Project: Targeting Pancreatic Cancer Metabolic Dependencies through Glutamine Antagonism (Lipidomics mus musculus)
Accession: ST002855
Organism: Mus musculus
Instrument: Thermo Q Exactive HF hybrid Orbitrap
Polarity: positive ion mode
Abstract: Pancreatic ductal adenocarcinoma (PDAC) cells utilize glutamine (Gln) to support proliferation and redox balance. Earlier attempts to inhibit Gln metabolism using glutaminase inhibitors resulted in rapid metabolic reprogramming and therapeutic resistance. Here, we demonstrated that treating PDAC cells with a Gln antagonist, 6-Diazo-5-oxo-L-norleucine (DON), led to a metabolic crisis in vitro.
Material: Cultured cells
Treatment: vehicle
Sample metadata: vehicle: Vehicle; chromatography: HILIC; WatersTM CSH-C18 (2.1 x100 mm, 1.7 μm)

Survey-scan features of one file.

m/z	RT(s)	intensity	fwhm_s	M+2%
947.800	124	9.3e4	5	18
599.320	124	4.4e4	12	-
621.302	124	4.4e4	11	-
524.299	124	2.9e4	9	-
767.576	124	2.7e4	7	-
505.138	124	1.5e4	11	-
468.309	125	8.3e4	8	-
470.156	125	5.6e4	11	-
505.128	125	4.9e4	11	10
467.181	125	3.7e4	11	-
527.110	125	3.0e4	11	-
401.152	125	2.6e4	11	-
528.114	125	1.8e4	9	-
426.205	125	1.8e4	9	-
363.196	125	1.8e4	11	-
443.138	127	3.4e4	9	34
747.368	127	2.2e4	8	-
351.156	128	1.6e5	7	9
399.251	128	3.5e4	9	11
365.210	128	2.7e4	13	-
384.253	129	8.9e4	8	-
581.309	129	3.0e4	14	-
544.340	129	2.6e4	8	-
533.286	129	1.8e4	7	-
405.290	131	1.9e5	7	5
494.324	131	1.5e5	9	4
516.307	131	1.9e4	11	-
702.501	132	1.7e4	8	-
482.230	133	5.6e4	8	-
658.474	133	4.6e4	8	-
491.260	135	9.2e4	29	-
359.988	135	5.7e4	7	-
358.980	135	4.5e4	7	-
411.094	135	3.8e4	9	17
361.986	135	2.6e4	7	-
360.978	135	2.0e4	7	-
502.293	135	1.4e4	8	-
614.448	136	6.9e4	8	-
358.310	136	1.9e4	8	-
452.277	136	1.5e4	8	-
584.474	136	1.5e4	16	-
547.281	136	1.4e4	5	-
537.879	137	1.6e5	5	3
555.890	137	8.3e4	5	-
570.422	137	7.9e4	8	-
597.937	137	5.5e4	5	-
578.906	137	5.1e4	5	-
376.358	137	4.6e4	8	-
466.235	137	4.3e4	11	-
535.884	137	3.2e4	5	-
537.916	137	2.6e4	5	-
554.906	137	1.7e4	9	-
553.895	137	1.7e4	5	-
492.264	139	2.5e4	28	-
419.276	139	1.9e4	28	-
526.395	140	7.1e4	8	-
520.341	140	1.5e4	17	-
678.480	140	1.5e4	9	-
402.238	141	4.3e4	24	-
454.329	141	4.3e4	9	-
482.325	141	2.1e4	8	-
540.448	141	1.3e4	13	-
380.256	143	1.5e5	25	-
380.331	143	4.7e4	7	-
482.369	143	3.9e4	8	-
424.220	143	2.7e4	24	-
634.453	143	1.7e4	9	-
590.427	145	1.9e4	11	-
585.341	145	1.9e4	8	-
438.343	145	1.6e4	8	-
470.317	145	1.6e4	8	-
355.303	147	6.9e4	9	-
473.265	147	2.4e4	26	-
425.288	147	2.3e4	25	-
496.421	147	1.8e4	12	-
480.345	148	3.3e4	9	-
546.401	148	2.0e4	9	-
508.341	149	1.4e4	9	-
374.342	150	7.6e4	7	-
461.358	150	2.8e4	22	-
357.261	150	2.0e4	7	-
502.374	150	1.6e4	9	-
376.357	152	4.4e4	6	-
430.286	152	3.1e4	6	-
355.070	152	2.2e4	30	-
452.395	152	1.5e4	13	-
503.376	152	1.4e4	7	-
512.219	152	1.4e4	6	-
426.300	152	1.3e4	5	-
360.326	153	1.4e5	12	-
554.176	153	8.8e4	5	18
445.322	153	4.7e4	7	-
436.390	153	4.3e4	5	-
400.319	153	1.7e4	15	-
372.100	153	1.6e4	6	-
559.132	153	1.5e4	5	-
595.203	153	1.5e4	4	-
458.347	153	1.4e4	9	-
373.098	153	1.3e4	8	-
382.272	157	2.0e5	24	-
399.251	157	4.8e4	8	-
404.254	157	4.4e4	25	-
973.834	157	1.9e4	6	-
785.692	157	1.6e4	6	-
795.698	157	1.5e4	6	-
747.688	158	5.2e4	7	18
426.236	158	3.8e4	20	-
823.638	158	3.5e4	8	-
537.916	158	2.1e4	11	-
941.843	158	1.8e4	6	-
428.249	158	1.6e4	108	-
377.268	158	1.5e4	8	-
535.884	160	2.9e4	7	-
352.263	160	2.4e4	8	-
528.338	162	6.2e4	8	9
429.262	162	2.6e4	8	-
407.279	162	2.1e4	7	-
468.345	162	1.9e4	7	-
644.495	162	1.4e4	9	-
518.322	164	1.2e5	7	-
376.357	164	5.5e4	8	-
583.325	164	3.3e4	7	-
385.264	164	2.2e4	8	-
623.317	164	2.0e4	7	-
601.336	164	1.9e4	7	-
603.300	164	1.6e4	9	-
494.267	165	2.4e4	7	-
600.469	165	2.1e4	9	-
510.261	166	3.5e4	8	-
783.024	166	1.9e4	7	-
556.442	168	2.8e4	9	-
494.361	169	1.5e4	8	-
528.394	170	1.1e5	8	-
354.243	170	3.9e4	7	-
636.360	170	3.8e4	7	-
454.293	170	3.2e4	8	-
482.405	170	2.5e4	44	-
633.385	170	2.0e4	7	-
485.113	170	2.0e4	9	-
445.121	170	1.6e4	13	-
609.340	170	1.6e4	7	-
550.375	170	1.4e4	7	-
671.330	170	1.4e4	8	-
544.338	172	7.0e4	8	-
512.416	172	4.3e4	8	-
463.131	172	2.5e4	9	21
597.937	173	8.8e4	5	-
535.884	173	6.7e4	5	-
375.251	173	3.4e4	9	-
438.379	173	2.8e4	35	-
554.906	173	2.2e4	8	-
353.266	173	1.8e4	7	-
468.390	174	5.8e4	8	-
480.338	176	5.1e4	7	-
494.267	176	2.3e4	7	-
578.411	176	1.8e4	11	-
686.506	176	1.6e4	7	-
465.332	176	1.3e4	9	-
377.326	177	1.8e4	25	-
425.267	178	1.2e5	8	-
424.364	178	6.3e4	9	-
403.285	178	4.5e4	8	8
446.219	178	2.3e4	7	-
376.319	178	2.0e4	8	-
642.480	178	1.9e4	8	-
441.241	178	1.9e4	9	-
487.353	178	1.7e4	8	-
480.309	180	8.4e4	8	-
502.291	180	2.1e4	8	-
407.337	180	1.3e4	8	-
394.353	181	1.5e4	24	-
480.345	182	1.3e5	8	4
371.248	182	4.7e4	7	-
363.310	182	4.1e4	8	-
488.316	182	3.5e4	8	-
598.453	182	2.8e4	8	-
502.327	182	1.7e4	8	-
351.251	183	9.1e4	10	-
380.337	183	2.9e4	8	-
474.395	183	1.4e4	7	-
354.243	185	4.3e4	7	-
355.282	185	1.9e4	7	-
695.359	186	4.2e4	8	-
554.427	186	1.9e4	9	-
659.288	186	1.5e4	7	-
724.411	186	1.4e4	7	-
654.333	187	1.2e5	8	7
637.306	187	8.4e4	8	-
619.882	187	1.8e4	13	-
589.320	187	1.6e4	8	-
552.911	187	1.4e4	9	-
597.937	189	2.0e5	7	-
578.906	189	1.6e5	5	-
379.284	189	1.5e5	8	-
504.343	189	1.3e5	6	-
535.884	189	8.5e4	7	-
554.906	189	7.9e4	4	-
537.916	189	7.6e4	5	-
553.894	189	6.9e4	4	-
408.362	189	6.6e4	8	-
417.240	189	5.4e4	8	-
619.919	189	3.4e4	9	-
576.910	189	3.2e4	8	-
595.942	189	3.2e4	10	-
435.368	189	2.1e4	41	-
361.274	189	1.4e4	6	-
491.260	190	9.3e4	43	-
506.361	190	4.8e4	8	-
510.356	190	3.7e4	9	-
510.400	190	1.4e4	10	-
376.357	191	4.6e4	8	-
378.249	191	1.6e4	47	-
425.287	193	1.6e5	6	52
403.305	193	1.4e5	6	37
438.298	193	1.4e5	8	-
359.248	193	7.3e4	8	-
371.248	193	5.5e4	8	-
460.280	193	3.3e4	8	-
445.333	193	2.7e4	5	-
482.262	193	1.9e4	8	-
446.317	194	5.8e4	6	-
512.219	194	4.5e4	8	-
490.410	194	3.1e4	6	-
372.347	195	1.4e4	10	-
530.358	197	6.2e4	8	13
556.397	197	4.1e4	8	-
353.248	197	3.9e4	7	-
372.319	197	1.4e4	44	-
462.296	198	7.0e4	7	-
484.278	198	4.8e4	7	-
365.278	198	1.8e4	8	-
569.255	198	1.3e4	8	-
377.266	199	8.2e4	8	-
464.314	199	4.4e4	8	-
409.350	199	3.3e4	12	-
555.890	200	1.5e5	5	-
597.937	200	1.1e5	5	-
578.906	200	9.2e4	5	-
533.885	200	4.0e4	13	-
537.916	200	3.9e4	5	-
553.895	200	2.8e4	7	-
389.267	200	2.6e4	7	-
413.266	200	1.8e4	25	-
363.310	202	1.4e5	7	-
380.337	202	1.6e4	7	-
358.368	202	1.4e4	7	-
510.337	202	1.3e4	7	-
582.413	203	1.3e4	5	-
466.329	206	1.7e5	7	-
550.912	206	5.0e4	47	-
544.369	207	1.8e5	13	-
411.308	210	1.7e5	7	-
358.345	210	7.0e4	10	-
365.266	210	6.3e4	12	-
358.556	211	1.5e5	8	-
362.182	211	1.4e5	8	-
404.236	211	6.9e4	26	-
447.347	211	5.6e4	12	-
621.554	213	1.3e5	4	-
425.215	213	6.3e4	94	-
410.238	215	6.6e4	20	-
381.300	215	5.7e4	5	-
411.094	216	1.8e4	24	-
677.458	217	5.8e4	9	-
631.331	217	3.4e4	5	-
496.376	217	2.4e4	5	-
389.326	217	2.2e4	5	-
628.500	217	1.8e4	5	-
628.356	217	1.6e4	5	-
685.204	217	1.5e4	108	-
604.312	219	1.4e4	5	-
474.250	220	3.5e4	7	-
554.176	221	7.3e4	7	26
584.474	221	2.6e4	8	-
383.276	221	2.3e4	9	-
372.100	221	1.9e4	12	-
595.203	221	1.7e4	7	-
373.098	221	1.4e4	16	-
532.303	221	1.3e4	5	-
550.387	223	9.0e4	7	-
355.282	223	2.4e4	7	-
376.319	223	2.2e4	7	-
412.390	223	1.6e4	7	-
372.287	224	5.0e4	5	-
361.235	224	2.3e4	109	-
354.337	224	2.0e4	11	-
397.293	225	9.4e4	7	-
375.311	225	4.1e4	5	-
540.447	225	3.3e4	8	-
357.300	225	3.2e4	7	-
399.279	225	1.7e4	14	-
482.324	227	1.8e5	7	-
504.306	227	5.1e4	7	-
526.288	227	2.9e4	7	-
416.051	227	2.7e4	7	-
454.328	227	1.7e4	20	-
381.299	228	3.9e4	12	-
419.256	228	2.9e4	9	-
407.400	228	2.4e4	7	-
437.324	228	2.2e4	13	-
714.537	228	1.4e4	9	-
399.308	229	1.3e5	11	-
496.421	229	4.6e4	8	-
366.246	229	4.5e4	5	-
440.364	229	3.7e4	7	-
353.246	229	2.3e4	9	-
354.249	229	1.5e4	13	-
469.415	229	1.4e4	5	-
828.605	229	1.3e4	5	-
377.326	231	4.5e4	7	-
429.298	231	4.4e4	7	-
407.316	231	2.5e4	5	-
401.342	232	6.9e4	4	-
452.395	233	4.7e4	7	-
628.196	233	2.5e4	11	42
371.326	233	1.5e4	9	-
435.368	235	3.2e4	89	-
626.485	236	1.5e4	5	-
539.385	237	1.2e5	7	-
508.377	237	7.9e4	7	-
425.324	237	4.3e4	7	-
353.266	238	1.2e5	7	-
395.256	238	3.1e4	7	-
408.368	238	3.0e4	7	-
391.342	238	3.0e4	5	-
499.232	238	1.9e4	7	-
464.260	238	1.5e4	7	-
351.251	240	3.6e4	17	-
357.300	240	1.4e4	9	-
365.389	241	3.2e4	5	-
444.380	241	2.5e4	7	-
408.309	241	2.2e4	7	-
592.379	241	1.4e4	5	-
383.313	241	1.3e4	5	-
387.280	242	1.5e5	7	4
560.400	242	1.1e5	5	-
436.394	242	3.0e4	7	-
487.361	242	2.4e4	5	-
363.287	244	2.0e5	12	-
379.261	244	1.3e4	5	-
360.326	246	3.1e4	15	-
532.374	246	2.4e4	8	-
670.310	246	2.1e4	5	-
483.381	248	4.9e4	7	-
443.389	248	3.4e4	5	-
519.453	248	2.8e4	5	-
425.378	248	2.7e4	5	-
484.384	248	2.7e4	5	-
538.387	248	2.2e4	7	-
413.337	248	2.1e4	7	-
500.322	248	1.8e4	38	-
369.352	249	1.4e5	7	4
552.310	249	8.8e4	7	-
596.261	249	7.6e4	7	-
631.232	249	4.6e4	5	-
569.242	249	3.5e4	5	25
593.286	249	3.5e4	7	-
478.389	249	2.7e4	37	-
654.219	249	2.6e4	5	-
653.214	249	2.2e4	5	-
758.484	249	2.0e4	92	-
527.257	249	1.7e4	5	-
394.274	249	1.6e4	5	-
681.238	249	1.5e4	7	-
462.362	249	1.3e4	101	-
466.329	250	1.0e5	7	-
693.489	250	3.0e4	7	-
488.311	250	2.8e4	7	-
510.293	250	1.5e4	7	-
578.906	252	5.6e4	8	-
554.906	252	2.3e4	9	-
430.389	252	1.7e4	8	-
414.270	253	2.4e4	39	-
717.490	253	1.9e4	7	-
553.894	253	1.5e4	12	-
400.379	254	2.4e4	7	-
405.298	256	4.7e4	12	-
444.380	256	2.4e4	7	-
393.308	257	1.4e4	7	-
468.345	258	8.2e4	8	-
432.332	258	4.8e4	39	-
480.347	258	2.9e4	7	-
490.327	258	2.2e4	7	-
512.309	258	1.5e4	5	-
413.266	260	9.9e4	39	-
371.326	260	2.5e4	7	-
461.358	261	5.1e4	137	-
358.368	261	1.8e4	7	-
498.301	261	1.6e4	7	-
429.298	262	1.4e5	7	6
449.338	262	5.7e4	34	-
373.331	262	3.2e4	5	-
533.273	262	1.8e4	7	-
471.282	262	1.7e4	5	-
435.306	262	1.7e4	7	-
495.327	262	1.4e4	5	-
436.400	262	1.3e4	5	-
355.368	265	1.5e5	8	-
457.350	265	2.6e4	62	-
885.368	266	1.5e5	7	17
